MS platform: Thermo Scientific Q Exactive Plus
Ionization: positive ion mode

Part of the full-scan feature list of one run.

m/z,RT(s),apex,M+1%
567.846,641,6.5e5,69
563.840,641,6.4e5,25
578.603,641,4.7e5,-
559.834,641,4.4e5,50
605.709,642,3.5e6,95
163.039,642,2.0e6,10
594.361,642,1.1e6,87
588.683,642,8.2e5,82
606.134,643,4.2e6,-
605.883,643,3.5e6,93
587.616,643,1.8e6,-
587.365,643,1.6e6,68
601.877,643,1.6e6,40
601.627,643,1.4e6,80
606.636,643,1.4e6,-
597.621,643,1.4e6,-
593.364,643,1.3e6,45
589.108,643,1.2e6,-
593.113,643,1.2e6,73
597.370,643,1.1e6,95
588.857,643,1.1e6,79
488.514,643,7.6e5,-
583.360,643,7.1e5,-
583.109,643,7.0e5,81
606.886,643,6.5e5,-
574.847,643,6.3e5,66
245.153,643,6.2e5,-
574.596,643,6.2e5,74
488.313,643,6.0e5,-
579.103,643,5.9e5,-
570.339,643,5.7e5,69
588.118,643,5.7e5,-
471.488,643,5.1e5,-
569.097,643,5.1e5,35
578.853,643,5.0e5,77
598.122,643,4.9e5,-
488.715,643,4.7e5,-
474.692,643,4.7e5,-
474.893,643,4.6e5,-
570.590,643,4.6e5,-
620.385,644,3.2e6,89
614.709,644,1.2e6,82
595.694,644,1.1e6,72
563.823,644,9.1e5,43
609.034,644,9.1e5,-
649.387,644,7.5e5,64
592.325,644,7.0e5,66
554.809,644,6.4e5,59
603.358,644,5.5e5,105
397.212,644,4.5e5,-
609.703,644,4.4e5,-
617.141,645,3.7e6,-
629.361,645,3.6e6,68
616.890,645,3.2e6,76
598.372,645,1.5e6,64
598.622,645,1.5e6,38
612.884,645,1.5e6,-
620.848,645,1.3e6,70
608.628,645,1.3e6,41
497.320,645,1.3e6,-
604.371,645,1.2e6,-
612.633,645,1.2e6,77
617.642,645,1.2e6,-
604.120,645,1.0e6,92
608.377,645,9.8e5,94
600.114,645,9.5e5,42
497.520,645,9.1e5,-
497.119,645,9.1e5,-
599.863,645,8.8e5,-
612.333,645,7.5e5,62
490.509,645,6.5e5,-
483.698,645,6.4e5,-
483.498,645,6.1e5,-
480.293,645,6.1e5,-
581.596,645,5.9e5,-
594.115,645,5.7e5,104
487.104,645,5.6e5,-
589.859,645,5.5e5,81
613.386,645,5.5e5,-
585.855,645,5.1e5,-
480.093,645,5.1e5,-
590.110,645,5.0e5,-
740.370,645,4.7e5,34
604.873,645,4.4e5,-
497.721,645,4.4e5,-
609.329,646,7.4e5,31
585.602,646,4.9e5,69
442.316,647,1.3e6,-
371.258,647,1.0e6,23
615.378,647,8.8e5,39
623.709,647,6.9e5,81
389.268,647,4.4e5,-
628.147,648,2.3e6,41
506.124,648,2.0e6,-
635.060,648,2.0e6,98
627.896,648,1.8e6,98
505.924,648,1.5e6,-
506.325,648,1.4e6,-
609.629,648,1.4e6,38
609.378,648,1.2e6,79
623.891,648,1.0e6,-
480.803,648,9.7e5,42
611.121,648,8.7e5,45
619.634,648,8.2e5,-
481.054,648,8.0e5,-
629.385,648,7.4e5,78
623.640,648,7.4e5,102
610.368,648,7.3e5,98
615.126,648,7.2e5,87
492.503,648,7.1e5,-
619.384,648,7.0e5,84
506.526,648,6.5e5,-
610.869,648,6.1e5,115
495.909,648,6.0e5,-
489.299,648,5.6e5,-
499.314,648,5.6e5,-
502.719,648,5.5e5,-
492.302,648,5.5e5,-
489.098,648,5.4e5,-
605.373,648,5.3e5,-
488.897,648,5.0e5,-
591.110,648,4.9e5,-
596.860,648,4.9e5,-
502.920,648,4.8e5,-
502.518,648,4.7e5,-
590.860,648,4.5e5,78
651.374,648,3.2e6,65
614.338,648,6.5e5,69
671.400,648,5.8e5,75
514.929,649,2.4e6,-
515.130,649,1.9e6,-
639.154,649,1.9e6,-
514.729,649,1.8e6,-
585.335,649,1.4e6,56
642.861,649,1.1e6,70
515.331,649,1.0e6,-
634.897,649,9.6e5,-
511.525,649,8.9e5,-
626.384,649,8.8e5,-
497.903,649,8.4e5,-
630.640,649,8.3e5,38
622.127,649,8.2e5,47
497.703,649,7.3e5,-
626.133,649,7.1e5,81
630.389,649,7.1e5,81
511.725,649,6.7e5,-
501.509,649,6.7e5,-
498.104,649,6.6e5,-
634.346,649,6.4e5,61
501.108,649,5.7e5,-
576.822,649,5.5e5,56
621.876,649,5.4e5,112
507.918,649,4.8e5,-
504.914,649,4.8e5,-
649.735,650,1.5e6,113
491.810,650,1.5e6,49
638.903,650,1.5e6,89
492.061,650,1.4e6,-
620.635,650,1.2e6,-
625.044,650,8.3e5,89
620.886,650,8.2e5,-
639.655,650,7.1e5,-
634.646,650,7.1e5,89
504.714,650,6.7e5,-
644.060,650,6.5e5,109
511.324,650,6.4e5,-
504.513,650,6.4e5,-
508.119,650,6.1e5,-
501.308,650,6.1e5,-
616.379,650,6.1e5,-
638.388,650,4.6e5,117
621.137,650,4.4e5,-
487.805,650,4.3e5,-
523.735,652,2.7e6,-
523.534,652,2.1e6,-
523.936,652,2.0e6,-
650.160,652,1.3e6,-
524.136,652,1.3e6,-
649.910,652,1.2e6,116
510.114,652,8.7e5,-
506.709,652,8.4e5,-
520.330,652,7.8e5,-
513.519,652,6.6e5,-
516.925,652,6.6e5,-
506.508,652,6.0e5,-
637.391,652,5.9e5,41
633.134,652,5.8e5,49
513.319,652,5.8e5,-
510.314,652,5.8e5,-
520.129,652,5.7e5,-
509.913,652,5.7e5,-
468.287,652,5.5e5,64
641.647,652,5.5e5,-
517.125,652,5.5e5,-
645.904,652,5.4e5,52
508.921,652,5.2e5,-
520.531,652,5.2e5,-
650.662,652,5.2e5,-
516.724,652,5.0e5,-
632.883,652,5.0e5,79
506.910,652,4.8e5,-
641.396,652,4.8e5,79
637.140,652,4.6e5,99
524.337,652,4.6e5,-
645.653,652,4.4e5,108
673.387,652,3.0e6,70
502.817,652,1.7e6,53
503.068,652,1.7e6,-
664.874,652,1.1e6,58
631.642,652,1.0e6,-
631.391,652,9.1e5,81
636.351,652,6.9e5,54
656.359,652,5.1e5,69
503.569,652,4.5e5,-
250.112,653,1.6e6,-
664.411,653,1.1e6,91
661.167,653,1.0e6,44
515.514,653,9.0e5,-
515.714,653,7.8e5,-
660.916,653,7.7e5,103
607.849,653,7.5e5,-
525.730,653,7.4e5,-
639.720,653,7.1e5,77
519.120,653,6.8e5,-
529.336,653,6.5e5,-
648.397,653,6.3e5,-
518.718,653,6.2e5,-
525.930,653,5.7e5,-
525.529,653,5.5e5,-
522.124,653,5.3e5,-
598.835,653,5.1e5,67
652.654,653,4.8e5,44
656.659,653,4.6e5,85
533.142,653,4.5e5,-
658.735,653,4.5e5,107
532.540,654,2.4e6,-
532.741,654,1.8e6,-
532.340,654,1.7e6,-
518.919,654,1.0e6,-
532.941,654,9.2e5,-
529.135,654,8.4e5,-
642.649,654,8.3e5,-
522.324,654,7.8e5,-
515.313,654,7.1e5,-
528.934,654,6.7e5,-
517.726,654,6.5e5,-
642.398,654,6.2e5,97
522.525,654,5.7e5,-
644.140,654,5.6e5,-
656.910,654,5.3e5,-
517.525,654,4.8e5,-
489.299,655,1.0e6,34
541.345,656,3.0e6,-
695.400,656,2.6e6,75
541.546,656,2.2e6,-
541.145,656,2.0e6,-
513.823,656,2.0e6,58
514.074,656,2.0e6,-
541.746,656,1.1e6,-
672.173,656,1.1e6,-
527.724,656,9.4e5,-
679.086,656,9.3e5,93
537.940,656,9.1e5,-
524.319,656,8.7e5,-
686.887,656,8.6e5,67
527.924,656,7.9e5,-
534.534,656,7.8e5,-
537.739,656,7.5e5,-
671.922,656,7.2e5,114
538.141,656,7.2e5,-
527.523,656,7.2e5,-
531.330,656,6.9e5,-
531.129,656,6.8e5,27
524.118,656,6.7e5,-
530.929,656,6.7e5,-
658.364,656,6.4e5,70
654.394,656,6.3e5,113
482.962,656,6.3e5,54
524.519,656,6.2e5,-
534.334,656,5.8e5,-
663.660,656,5.5e5,-
337.222,656,5.5e5,-
509.567,656,5.3e5,43
655.146,656,5.3e5,36
541.947,656,5.1e5,-
659.404,656,4.8e5,48
654.895,656,4.6e5,97
678.371,656,4.5e5,66
538.341,656,4.4e5,-
509.817,656,4.4e5,-
528.125,656,4.4e5,-
354.249,656,1.4e6,19
629.361,656,1.3e6,56
653.655,656,9.1e5,-
526.531,656,7.9e5,-
526.330,656,6.6e5,-
526.732,656,6.6e5,-
534.735,656,5.9e5,46
653.405,656,5.7e5,93
620.848,656,4.7e5,66
659.152,656,4.6e5,80
589.301,657,3.0e6,37
550.150,657,2.8e6,-
513.298,657,2.7e6,28
550.351,657,2.2e6,-
549.950,657,2.2e6,-
402.285,657,1.3e6,-
550.552,657,1.2e6,-
533.124,657,1.2e6,-
546.745,657,9.7e5,-
536.730,657,9.1e5,-
532.923,657,9.1e5,-
539.934,657,7.9e5,-
546.946,657,7.8e5,-
683.180,657,7.8e5,50
543.139,657,7.5e5,-
434.257,657,7.5e5,-
539.734,657,7.1e5,-
682.929,657,6.9e5,75
535.135,657,6.8e5,-
533.325,657,6.7e5,-
546.544,657,6.4e5,-
347.243,657,6.4e5,-
258.151,657,6.4e5,-
540.135,657,6.3e5,-
550.752,657,5.8e5,-
196.643,657,5.6e5,-
533.525,657,5.1e5,-
516.316,657,5.0e5,-
294.155,657,5.0e5,-
547.147,657,4.9e5,-
670.409,657,4.9e5,-
536.931,657,4.4e5,-
525.080,658,2.0e6,-
524.830,658,1.8e6,58
536.529,658,9.7e5,24
543.340,658,9.6e5,-
535.336,658,7.9e5,-
347.076,658,7.9e5,-
484.287,658,7.5e5,58
535.537,658,6.9e5,-
543.540,658,6.8e5,55
693.761,658,6.8e5,108
664.662,658,6.2e5,-
525.582,658,5.8e5,-
520.573,658,5.5e5,66
520.824,658,5.2e5,-
512.060,658,4.8e5,-
508.054,658,4.4e5,-
717.413,659,2.1e6,70
497.638,659,5.9e5,68
708.900,659,5.7e5,70
559.558,659,4.4e5,-
558.956,660,2.4e6,-
559.157,660,2.1e6,-
558.755,660,1.8e6,-
545.334,660,1.0e6,-
559.357,660,9.9e5,-
555.551,660,9.5e5,-
541.929,660,8.7e5,-
545.134,660,8.0e5,-
552.145,660,8.0e5,-
545.535,660,7.9e5,-
548.740,660,7.0e5,37
542.130,660,6.5e5,-
548.940,660,6.4e5,-
555.752,660,6.4e5,-
694.186,660,6.2e5,54
555.350,660,6.2e5,-
541.728,660,5.7e5,-
551.944,660,5.6e5,-
680.377,660,5.5e5,25
548.539,660,5.2e5,-
440.261,660,5.2e5,71
542.331,660,5.0e5,-
555.953,660,5.0e5,-
545.736,660,4.9e5,-
552.345,660,4.8e5,-
536.087,660,2.2e6,-
535.836,660,2.1e6,62
544.141,660,9.7e5,-
543.941,660,7.4e5,-
544.343,660,6.6e5,-
651.875,660,6.5e5,41
531.580,660,6.3e5,-
517.318,660,6.0e5,65
517.569,660,5.9e5,-
531.830,660,5.9e5,-
536.588,660,5.8e5,-
527.574,660,5.0e5,-
523.067,660,4.7e5,48
567.761,661,3.2e6,-
567.962,661,2.3e6,-
567.561,661,2.1e6,-
568.162,661,1.4e6,-
554.140,661,9.2e5,-
552.946,661,9.1e5,-
564.356,661,8.9e5,-
564.557,661,7.9e5,-
552.746,661,7.8e5,-
